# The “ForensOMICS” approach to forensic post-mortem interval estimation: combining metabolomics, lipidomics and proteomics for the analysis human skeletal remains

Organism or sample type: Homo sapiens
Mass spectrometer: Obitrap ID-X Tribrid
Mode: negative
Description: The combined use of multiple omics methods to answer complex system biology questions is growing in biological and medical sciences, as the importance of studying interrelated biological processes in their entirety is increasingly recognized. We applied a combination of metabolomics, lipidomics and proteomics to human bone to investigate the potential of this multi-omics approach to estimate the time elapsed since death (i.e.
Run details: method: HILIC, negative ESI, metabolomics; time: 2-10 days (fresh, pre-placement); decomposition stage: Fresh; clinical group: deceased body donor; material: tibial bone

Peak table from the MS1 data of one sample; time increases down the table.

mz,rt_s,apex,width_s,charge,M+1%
1177.499,447,4.3e4,6,1,50
917.524,447,4.1e4,6,1,87
859.556,447,3.5e4,7,-,-
928.555,447,3.5e4,6,1,44
781.739,447,3.1e4,3,-,-
1053.496,447,3.1e4,5,-,-
905.551,447,1.3e5,6,1,51
735.575,447,1.0e5,6,-,-
1041.524,447,8.1e4,6,1,48
895.545,447,4.4e4,3,1,53
784.578,447,3.9e4,13,-,-
1008.532,447,3.1e4,4,1,68
985.510,447,3.0e4,6,1,83
872.559,448,1.5e5,6,1,58
901.539,448,1.1e5,6,1,50
940.546,448,7.0e4,5,-,-
747.572,448,5.6e4,8,-,-
463.326,448,5.0e4,54,-,-
469.127,448,4.1e4,6,-,-
1173.487,448,3.0e4,6,-,-
1183.517,449,5.7e4,7,-,-
1109.511,449,5.2e4,6,1,54
775.485,449,4.6e4,10,-,-
889.572,449,3.2e4,4,-,-
517.297,449,7.3e4,31,-,-
854.587,450,7.6e4,6,1,67
783.574,450,6.6e4,24,-,-
690.390,450,4.1e4,15,-,-
536.389,451,3.6e4,8,-,-
611.450,451,3.0e4,5,-,-
673.391,451,3.5e4,30,-,-
971.714,452,3.9e4,14,1,65
482.331,453,1.1e5,30,-,-
895.612,453,8.1e4,6,1,48
687.542,453,5.3e4,7,1,47
709.558,453,6.8e4,5,1,42
937.583,453,5.2e4,6,1,64
1005.571,453,3.7e4,6,1,41
739.534,453,3.1e4,19,-,-
869.596,454,1.6e5,6,1,55
